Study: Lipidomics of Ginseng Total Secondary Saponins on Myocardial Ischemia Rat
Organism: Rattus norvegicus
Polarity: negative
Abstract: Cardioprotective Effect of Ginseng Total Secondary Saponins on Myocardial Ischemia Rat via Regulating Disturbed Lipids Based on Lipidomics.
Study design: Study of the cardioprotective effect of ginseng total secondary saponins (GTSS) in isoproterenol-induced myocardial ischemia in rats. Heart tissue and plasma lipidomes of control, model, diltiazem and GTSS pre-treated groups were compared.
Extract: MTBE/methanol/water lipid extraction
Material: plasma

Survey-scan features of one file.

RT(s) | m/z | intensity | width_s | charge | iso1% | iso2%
734 | 886.634 | 1.0e4 | 5 | - | - | -
734 | 885.793 | 8.4e3 | 6 | 2 | 76 | -
734 | 885.894 | 8.3e3 | 4 | 2 | 113 | -
734 | 885.904 | 7.4e3 | 5 | 2 | 122 | -
734 | 885.985 | 6.5e3 | 6 | - | - | -
734 | 885.236 | 6.2e3 | 5 | 2 | 170 | -
734 | 827.591 | 5.6e3 | 7 | - | - | -
734 | 826.785 | 5.5e3 | 5 | - | - | -
734 | 886.190 | 5.3e3 | 5 | 2 | 167 | -
734 | 886.823 | 5.3e3 | 6 | - | - | -
735 | 885.751 | 1.2e4 | 4 | - | - | -
735 | 885.765 | 1.2e4 | 5 | - | - | -
735 | 885.860 | 9.0e3 | 5 | 2 | 68 | -
735 | 886.342 | 7.4e3 | 4 | - | - | -
735 | 886.166 | 7.3e3 | 4 | 2 | 120 | -
735 | 885.222 | 7.1e3 | 4 | - | - | -
735 | 885.275 | 6.3e3 | 5 | 2 | 146 | -
735 | 885.927 | 6.3e3 | 5 | 2 | 144 | -
735 | 886.208 | 6.2e3 | 5 | 2 | 98 | -
735 | 885.915 | 6.0e3 | 4 | 2 | 149 | -
735 | 885.189 | 5.1e3 | 7 | - | - | -
735 | 826.295 | 3.9e3 | 8 | - | - | -
735 | 826.203 | 3.8e3 | 6 | - | - | -
735 | 826.311 | 3.7e3 | 6 | - | - | -
735 | 884.973 | 3.6e3 | 6 | 3 | 228 | -
737 | 849.614 | 5.0e3 | 17 | - | - | -
738 | 852.530 | 8.6e3 | 8 | 1 | 39 | -
738 | 803.685 | 7.6e3 | 6 | - | - | -
738 | 802.139 | 6.3e3 | 4 | 3 | 233 | -
738 | 803.720 | 6.2e3 | 4 | - | - | -
738 | 802.315 | 6.1e3 | 6 | 3 | 179 | -
738 | 802.885 | 5.6e3 | 5 | - | - | -
738 | 802.297 | 4.8e3 | 5 | 2 | 92 | -
738 | 802.248 | 4.4e3 | 6 | 2 | 140 | -
738 | 803.781 | 4.0e3 | 6 | - | - | -
738 | 801.952 | 3.3e3 | 5 | 3 | 200 | -
739 | 803.670 | 7.8e3 | 6 | - | - | -
739 | 802.793 | 6.2e3 | 5 | - | - | -
739 | 803.692 | 6.0e3 | 5 | - | - | -
739 | 802.257 | 5.9e3 | 5 | 2 | 94 | -
739 | 802.306 | 5.9e3 | 5 | 2 | 74 | -
739 | 802.274 | 5.5e3 | 5 | 2 | 103 | -
739 | 803.712 | 5.4e3 | 7 | - | - | -
739 | 802.020 | 3.6e3 | 6 | 3 | 231 | -
740 | 803.740 | 5.4e3 | 8 | - | - | -
740 | 803.929 | 2.4e3 | 5 | - | - | -
742 | 414.293 | 1.1e4 | 4 | - | - | -
742 | 920.566 | 7.4e3 | 7 | - | - | -
742 | 825.613 | 4.3e3 | 6 | - | - | -
743 | 786.530 | 6.4e3 | 5 | - | - | -
744 | 443.782 | 8.7e3 | 7 | - | - | -
744 | 867.589 | 5.0e3 | 4 | - | - | -
744 | 842.547 | 4.7e3 | 7 | - | - | -
744 | 860.520 | 4.5e3 | 6 | - | - | -
746 | 555.303 | 1.1e4 | 12 | - | - | -
746 | 740.524 | 1.1e4 | 6 | - | - | -
746 | 762.567 | 6.1e3 | 9 | - | - | -
746 | 830.561 | 3.2e3 | 9 | - | - | -
747 | 878.818 | 6.7e3 | 5 | 1 | 65 | -
747 | 878.856 | 5.9e3 | 5 | 2 | 96 | -
747 | 878.305 | 5.6e3 | 5 | 2 | 116 | -
747 | 878.265 | 5.3e3 | 6 | 2 | 145 | -
747 | 879.433 | 5.1e3 | 4 | 3 | 100 | -
747 | 878.892 | 4.8e3 | 7 | 1 | 54 | -
747 | 879.183 | 4.3e3 | 4 | 3 | 208 | -
747 | 879.721 | 4.1e3 | 4 | - | - | -
747 | 879.074 | 3.8e3 | 6 | 3 | 113 | -
747 | 879.036 | 3.8e3 | 4 | 3 | 149 | -
747 | 878.081 | 2.5e3 | 6 | - | - | -
748 | 879.635 | 1.0e4 | 7 | 1 | 40 | -
748 | 962.555 | 1.0e4 | 5 | - | - | -
748 | 878.967 | 5.7e3 | 5 | 2 | 115 | -
748 | 878.325 | 5.7e3 | 5 | 2 | 80 | -
748 | 879.454 | 5.6e3 | 7 | - | - | -
748 | 878.277 | 5.4e3 | 5 | 2 | 127 | -
748 | 878.901 | 5.4e3 | 4 | 1 | 48 | -
748 | 878.865 | 4.7e3 | 5 | 2 | 121 | -
748 | 878.290 | 4.1e3 | 6 | - | - | -
748 | 878.976 | 4.0e3 | 6 | 2 | 166 | -
748 | 878.929 | 3.6e3 | 6 | 3 | 118 | -
748 | 875.565 | 3.2e3 | 5 | - | - | -
748 | 880.326 | 3.0e3 | 9 | - | - | -
748 | 879.944 | 2.4e3 | 6 | - | - | -
749 | 917.604 | 8.0e3 | 8 | - | - | -
749 | 878.827 | 5.5e3 | 6 | - | - | -
749 | 878.221 | 4.7e3 | 5 | - | - | -
749 | 879.288 | 4.7e3 | 5 | 2 | 66 | -
749 | 878.023 | 3.0e3 | 6 | - | - | -
749 | 884.564 | 1.1e4 | 4 | - | - | -
749 | 906.585 | 1.0e4 | 5 | - | - | -
749 | 949.672 | 4.5e3 | 8 | - | - | -
752 | 440.304 | 1.1e4 | 5 | - | - | -
752 | 870.578 | 5.8e3 | 6 | - | - | -
753 | 893.604 | 8.0e3 | 8 | - | - | -
754 | 854.322 | 1.2e4 | 4 | 2 | 114 | -
754 | 854.886 | 1.2e4 | 5 | 2 | 99 | -
754 | 854.894 | 1.2e4 | 5 | 3 | 85 | -
754 | 854.335 | 1.2e4 | 5 | 2 | 101 | -
754 | 854.851 | 1.2e4 | 6 | 2 | 85 | -
754 | 854.876 | 1.1e4 | 4 | 2 | 93 | -
754 | 855.028 | 1.1e4 | 4 | 3 | 88 | -
754 | 854.939 | 1.1e4 | 5 | 3 | 77 | -
754 | 854.903 | 1.0e4 | 5 | 3 | 98 | -
754 | 855.398 | 9.8e3 | 6 | 3 | 95 | -
754 | 855.168 | 9.0e3 | 6 | 3 | 215 | -
754 | 854.304 | 8.8e3 | 5 | 2 | 165 | -
754 | 855.195 | 8.5e3 | 5 | 3 | 227 | -
754 | 854.287 | 8.4e3 | 7 | - | - | -
754 | 854.947 | 8.3e3 | 6 | 3 | 89 | -
754 | 855.150 | 8.0e3 | 4 | 3 | 197 | -
754 | 855.213 | 7.8e3 | 4 | 2 | 137 | -
754 | 854.973 | 7.8e3 | 4 | 3 | 114 | -
754 | 854.155 | 7.5e3 | 6 | - | - | -
754 | 855.185 | 7.0e3 | 8 | 1 | 64 | -
754 | 854.170 | 6.8e3 | 7 | - | - | -
754 | 854.225 | 6.3e3 | 4 | - | - | -
754 | 854.178 | 6.2e3 | 5 | - | - | -
754 | 854.250 | 6.0e3 | 4 | - | - | -
754 | 805.636 | 3.8e3 | 7 | - | - | -
755 | 855.406 | 1.2e4 | 4 | 3 | 81 | -
755 | 854.912 | 1.2e4 | 5 | 3 | 88 | -
755 | 855.424 | 1.1e4 | 4 | 3 | 77 | -
755 | 854.964 | 1.1e4 | 4 | 2 | 139 | -
755 | 855.441 | 1.0e4 | 5 | 1 | 39 | -
755 | 854.295 | 9.7e3 | 4 | 2 | 151 | -
755 | 855.000 | 9.6e3 | 5 | 3 | 93 | -
755 | 855.010 | 8.8e3 | 4 | 3 | 77 | -
755 | 855.265 | 8.4e3 | 7 | 2 | 103 | -
755 | 854.259 | 7.5e3 | 4 | - | - | -
755 | 855.221 | 7.2e3 | 8 | 2 | 128 | -
755 | 855.140 | 7.1e3 | 4 | 3 | 174 | -
755 | 854.032 | 7.0e3 | 5 | 3 | 152 | -
755 | 855.203 | 6.9e3 | 4 | 2 | 146 | -
755 | 855.177 | 6.6e3 | 5 | 1 | 68 | -
755 | 854.196 | 6.4e3 | 7 | - | - | -
755 | 402.294 | 5.8e3 | 9 | - | - | -
755 | 804.670 | 5.4e3 | 5 | - | - | -
755 | 853.938 | 4.8e3 | 5 | 3 | 228 | -
755 | 855.866 | 4.3e3 | 7 | - | - | -
755 | 854.113 | 4.2e3 | 9 | - | - | -
756 | 863.567 | 9.5e3 | 9 | 1 | 53 | -
756 | 724.506 | 5.1e3 | 12 | - | - | -
756 | 880.667 | 3.8e3 | 14 | - | - | -
758 | 830.812 | 1.2e4 | 5 | 1 | 38 | -
758 | 831.712 | 1.0e4 | 5 | - | - | -
758 | 830.878 | 9.6e3 | 5 | - | - | -
758 | 830.321 | 9.4e3 | 7 | 2 | 118 | -
758 | 831.466 | 9.2e3 | 4 | - | - | -
758 | 830.279 | 9.2e3 | 4 | 2 | 156 | -
758 | 830.854 | 9.2e3 | 6 | - | - | -
758 | 830.870 | 8.9e3 | 4 | 1 | 64 | -
758 | 830.263 | 8.8e3 | 7 | - | - | -
758 | 830.904 | 8.7e3 | 4 | 2 | 50 | -
758 | 831.756 | 8.1e3 | 7 | - | - | -
758 | 830.920 | 7.9e3 | 5 | - | - | -
758 | 830.862 | 7.9e3 | 7 | 1 | 72 | -
758 | 830.947 | 7.9e3 | 4 | 2 | 85 | -
758 | 830.297 | 7.8e3 | 6 | 2 | 149 | -
758 | 830.246 | 7.6e3 | 6 | - | - | -
758 | 830.214 | 7.5e3 | 7 | - | - | -
758 | 830.895 | 7.2e3 | 8 | 2 | 61 | -
758 | 830.911 | 6.5e3 | 7 | 1 | 75 | -
758 | 829.989 | 6.5e3 | 3 | 3 | 149 | -
758 | 830.198 | 6.2e3 | 6 | - | - | -
758 | 830.930 | 6.2e3 | 6 | 2 | 154 | -
758 | 830.156 | 6.1e3 | 7 | - | - | -
758 | 830.979 | 6.0e3 | 8 | 3 | 87 | -
758 | 830.180 | 6.0e3 | 7 | - | - | -
758 | 830.997 | 5.9e3 | 5 | - | - | -
758 | 830.987 | 5.8e3 | 6 | 3 | 90 | -
758 | 830.122 | 5.7e3 | 7 | - | - | -
758 | 830.238 | 5.7e3 | 8 | - | - | -
758 | 830.107 | 4.7e3 | 5 | - | - | -
758 | 830.059 | 4.2e3 | 5 | - | - | -
759 | 830.313 | 9.8e3 | 6 | 2 | 100 | -
759 | 830.836 | 9.4e3 | 5 | - | - | -
759 | 830.289 | 9.2e3 | 6 | 2 | 119 | -
759 | 830.937 | 7.6e3 | 4 | 2 | 126 | -
759 | 830.253 | 6.8e3 | 7 | - | - | -
759 | 830.887 | 6.8e3 | 6 | 2 | 83 | -
759 | 830.222 | 6.7e3 | 7 | - | - | -
759 | 830.270 | 6.4e3 | 7 | - | - | -
759 | 830.065 | 5.9e3 | 6 | 3 | 233 | -
759 | 830.191 | 4.8e3 | 7 | - | - | -
759 | 829.668 | 4.1e3 | 10 | 3 | 98 | -
759 | 829.528 | 3.8e3 | 5 | 2 | 94 | -
759 | 832.422 | 3.5e3 | 6 | - | - | -
759 | 829.628 | 3.1e3 | 9 | 3 | 169 | -
760 | 724.530 | 1.0e4 | 10 | - | - | -
760 | 914.554 | 9.6e3 | 7 | - | - | -
761 | 828.579 | 5.9e3 | 18 | - | - | -
761 | 831.801 | 5.1e3 | 8 | - | - | -
761 | 829.900 | 3.5e3 | 8 | - | - | -
762 | 832.631 | 5.3e3 | 11 | - | - | -
763 | 857.651 | 5.2e3 | 9 | - | - | -
764 | 915.572 | 6.4e3 | 9 | - | - | -
764 | 842.531 | 6.0e3 | 6 | - | - | -
764 | 938.555 | 5.5e3 | 4 | - | - | -
764 | 428.309 | 4.9e3 | 7 | - | - | -
765 | 936.596 | 9.6e3 | 6 | - | - | -
